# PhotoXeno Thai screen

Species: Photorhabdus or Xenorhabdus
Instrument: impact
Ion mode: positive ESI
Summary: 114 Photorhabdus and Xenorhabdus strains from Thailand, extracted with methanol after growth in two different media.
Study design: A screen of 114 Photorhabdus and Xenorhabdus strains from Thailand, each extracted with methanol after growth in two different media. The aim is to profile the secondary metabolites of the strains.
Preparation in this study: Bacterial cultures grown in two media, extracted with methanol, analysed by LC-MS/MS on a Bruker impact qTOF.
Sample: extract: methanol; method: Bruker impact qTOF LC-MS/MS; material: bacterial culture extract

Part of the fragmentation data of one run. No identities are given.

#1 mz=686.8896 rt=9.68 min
m/e = 129.102 186.147 326.243 342.239 370.233 635.870 677.884 678.909 679.906 686.892
Abundance = 2 2 2 4 3 2 2 3 2 100

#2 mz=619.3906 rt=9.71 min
m/e = 214.143 253.155 267.170 342.238 370.233 371.238 384.253 483.316 610.887 619.391
Abundance = 64 43 33 60 100 26 39 74 30 32

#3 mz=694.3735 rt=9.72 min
m/e = 187.108 253.153 326.246 560.379 561.379 668.390 689.900 690.401 690.903 691.409
Abundance = 8 9 8 31 12 8 55 100 46 15

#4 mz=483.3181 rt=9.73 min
m/e = 130.088 197.102 205.103 220.088 221.092 235.110 263.106 346.119 358.225 374.200
Abundance = 27 20 33 100 23 23 20 27 27 22

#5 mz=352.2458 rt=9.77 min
m/e = 154.081 168.068 188.058 191.088 220.089 231.087 235.110 239.164 240.162 352.246
Abundance = 4 3 5 3 9 3 3 23 3 100

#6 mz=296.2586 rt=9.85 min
m/e = 141.981 142.038 191.087 192.094 203.087 205.101 220.088 221.093 251.191 293.295
Abundance = 16 12 27 81 22 50 100 25 12 20

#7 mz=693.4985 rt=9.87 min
m/e = 187.107 196.133 253.156 342.239 370.233 437.194 689.900 690.401 690.903 691.407
Abundance = 12 13 7 6 7 13 97 100 49 17

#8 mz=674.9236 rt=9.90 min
m/e = 129.101 214.144 253.155 267.171 326.242 342.238 370.233 384.249 483.316 568.360
Abundance = 40 36 26 28 29 38 100 29 60 27

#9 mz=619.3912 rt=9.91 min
m/e = 129.101 214.143 253.155 342.237 345.210 364.246 370.233 371.237 483.318 512.824
Abundance = 28 58 32 24 18 20 100 30 39 17

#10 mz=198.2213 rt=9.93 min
m/e = 98.059 100.074 116.977 124.111 141.136 153.066 154.074 169.133 192.092 193.095
Abundance = 100 12 18 30 13 12 44 38 13 11

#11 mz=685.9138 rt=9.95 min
m/e = 129.101 186.148 196.134 214.142 253.155 267.169 285.180 370.233 384.249 685.909
Abundance = 58 64 100 54 68 87 60 44 65 44

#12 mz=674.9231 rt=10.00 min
m/e = 143.117 196.133 214.144 267.170 285.180 356.253 384.249 385.253 497.334 568.359
Abundance = 19 20 21 100 52 28 92 22 36 21

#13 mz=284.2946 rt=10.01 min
m/e = 191.085 192.093 193.097 202.078 203.085 204.093 205.100 219.080 220.088 221.091
Abundance = 58 100 18 20 30 16 12 10 95 17

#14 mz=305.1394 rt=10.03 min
m/e = 105.068 131.000 207.086 208.101 215.107 222.113 224.113 245.115 275.127 285.141
Abundance = 45 37 27 30 91 42 27 65 100 24

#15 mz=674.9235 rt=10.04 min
m/e = 214.143 267.170 285.181 356.254 370.233 384.248 483.315 497.333 568.359 568.860
Abundance = 22 97 57 33 31 100 22 43 33 21

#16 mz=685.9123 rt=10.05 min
m/e = 196.134 214.144 267.169 285.182 356.254 384.249 497.335 579.347 579.850 685.914
Abundance = 22 26 82 49 20 86 27 31 22 100

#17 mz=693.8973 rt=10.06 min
m/e = 143.118 196.132 267.169 338.673 671.882 672.389 684.901 689.901 690.905 693.900
Abundance = 4 6 9 4 5 5 3 5 4 100

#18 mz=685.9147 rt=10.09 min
m/e = 214.142 267.170 326.244 384.249 439.327 497.335 552.411 553.415 579.351 685.915
Abundance = 29 58 27 50 23 27 59 38 23 100

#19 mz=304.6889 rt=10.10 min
m/e = 246.160 256.179 259.157 267.144 274.189 287.694 295.683 296.698 297.205 304.690
Abundance = 37 25 30 25 60 100 40 48 35 52

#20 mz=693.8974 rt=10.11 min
m/e = 143.119 199.179 571.382 571.892 574.392 672.387 684.896 689.904 690.407 693.898
Abundance = 10 10 13 10 37 9 9 14 13 100

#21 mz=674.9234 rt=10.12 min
m/e = 122.080 267.170 285.181 356.255 370.233 384.249 483.317 497.332 568.356 568.858
Abundance = 37 78 53 33 70 100 31 44 29 28

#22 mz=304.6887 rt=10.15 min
m/e = 246.155 265.184 287.695 288.196 288.694 295.684 296.185 296.699 297.201 304.689
Abundance = 24 25 85 48 28 42 32 90 38 100

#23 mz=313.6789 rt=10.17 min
m/e = 97.063 152.038 165.049 244.125 253.129 267.149 295.683 296.184 304.690 305.189
Abundance = 13 9 10 13 23 18 50 18 100 50

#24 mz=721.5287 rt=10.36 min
m/e = 306.239 366.261 367.264 378.261 379.264 441.297
Abundance = 5 81 17 100 26 14

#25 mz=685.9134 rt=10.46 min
m/e = 196.133 267.171 285.181 318.241 356.254 384.249 497.332 543.830 579.349 685.917
Abundance = 26 94 42 26 28 100 37 26 26 62

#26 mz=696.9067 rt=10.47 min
m/e = 196.133 267.169 285.182 326.241 674.895 675.394 693.899 694.401 694.900 696.908
Abundance = 3 6 2 2 4 2 24 15 9 100

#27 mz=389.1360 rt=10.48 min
m/e = 105.033 115.053 231.081 259.043 259.073 261.060 277.052 288.076 295.063 389.134
Abundance = 36 52 34 55 49 45 87 57 44 100

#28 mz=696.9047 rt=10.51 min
m/e = 132.101 285.180 356.279 375.253 384.250 693.900 694.400 694.905 695.403 696.908
Abundance = 5 5 8 6 5 100 77 26 10 78

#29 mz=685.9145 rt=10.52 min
m/e = 214.143 267.170 285.182 356.255 384.249 385.252 497.337 579.348 579.847 685.913
Abundance = 23 100 61 24 80 27 40 23 22 88

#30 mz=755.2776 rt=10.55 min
m/e = 142.087 356.279 365.134 378.262 390.260 400.243 401.246 588.410
Abundance = 4 6 11 14 23 100 22 17

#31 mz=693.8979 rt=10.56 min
m/e = 132.101 267.170 285.182 306.243 326.241 384.247 413.269 497.333 567.428 693.898
Abundance = 9 25 8 9 21 14 11 8 8 100

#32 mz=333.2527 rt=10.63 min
m/e = 96.080 115.036 119.084 129.101 240.267 241.138 241.272 321.678 326.241 331.185
Abundance = 35 34 38 47 100 31 56 46 42 29

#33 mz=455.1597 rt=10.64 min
m/e = 100.109 119.085 129.057 157.139 227.175 282.278 313.273 314.275 340.258 455.158
Abundance = 15 22 9 10 14 43 100 29 12 81

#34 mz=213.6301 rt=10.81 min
m/e = 98.058 110.058 112.026 114.089 115.100 138.126 154.073 169.081 183.149 211.144
Abundance = 100 10 14 68 9 29 49 9 10 50

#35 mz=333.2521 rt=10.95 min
m/e = 142.085 196.132 213.158 220.168 274.253 275.253 276.710 284.731 316.265 326.243
Abundance = 23 24 25 18 100 23 27 14 75 65

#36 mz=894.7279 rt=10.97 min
m/e = 185.165 196.133 213.159 326.244 327.247 439.328 440.331 552.411 553.414 665.494
Abundance = 4 15 12 100 20 49 11 19 6 6

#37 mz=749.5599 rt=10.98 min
m/e = 380.276 381.280 392.276 393.280
Abundance = 66 14 100 23

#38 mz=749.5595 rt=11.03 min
m/e = 380.277 381.280 392.277 393.279
Abundance = 64 13 100 23

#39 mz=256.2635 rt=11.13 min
m/e = 115.964 116.967 117.959 128.058 155.994 161.910 167.072 168.076 170.003 183.094
Abundance = 47 20 58 19 20 16 100 23 21 36

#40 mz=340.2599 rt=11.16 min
m/e = 97.100 100.110 129.098 135.031 142.082 145.975 157.040 157.138 198.999 337.272
Abundance = 58 60 65 80 72 55 70 60 63 100

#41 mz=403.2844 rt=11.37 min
m/e = 132.100 142.053 154.083 170.050 188.057 293.208 294.212 380.243 398.256 399.260
Abundance = 8 9 17 9 6 100 22 8 8 6

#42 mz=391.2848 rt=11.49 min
m/e = 114.091 132.076 136.079 149.023 151.028 175.036 185.131 220.170 260.203 281.206
Abundance = 32 21 14 100 14 35 14 15 23 36

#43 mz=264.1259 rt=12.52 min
m/e = 95.084 105.069 113.963 119.954 183.092 220.087 241.118 261.136 262.125 262.159
Abundance = 27 28 20 22 100 47 22 100 24 34

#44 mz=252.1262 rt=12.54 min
m/e = 95.084 103.027 105.067 114.957 115.964 117.958 119.953 182.915 194.083 230.874
Abundance = 25 20 31 24 61 100 53 21 31 22

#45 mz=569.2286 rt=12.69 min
m/e = 175.031 222.128 252.874 262.127 271.048 294.940 362.299 558.666 565.287 569.231
Abundance = 3 2 2 2 2 2 2 2 2 100

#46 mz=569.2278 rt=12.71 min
m/e = 129.053 133.087 175.035 175.054 264.034 283.114 294.941 366.110 565.276 569.231
Abundance = 3 3 2 3 2 3 2 2 2 100

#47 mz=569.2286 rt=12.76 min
m/e = 132.099 133.085 158.963 175.033 177.110 226.951 444.112 505.242 565.265 569.229
Abundance = 5 4 4 6 3 3 3 3 6 100

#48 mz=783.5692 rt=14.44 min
m/e = 301.141 393.297 394.301 413.266 414.269
Abundance = 4 100 22 57 13

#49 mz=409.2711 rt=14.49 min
m/e = 107.967 171.005 175.036 189.016 207.028 301.140 302.142 406.348 407.344
Abundance = 4 21 8 40 4 100 13 8 6

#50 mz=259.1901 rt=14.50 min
m/e = 101.059 116.050 154.064 155.067 156.080 166.064 167.073 168.076 182.085 183.093
Abundance = 5 4 5 4 6 20 100 12 8 13
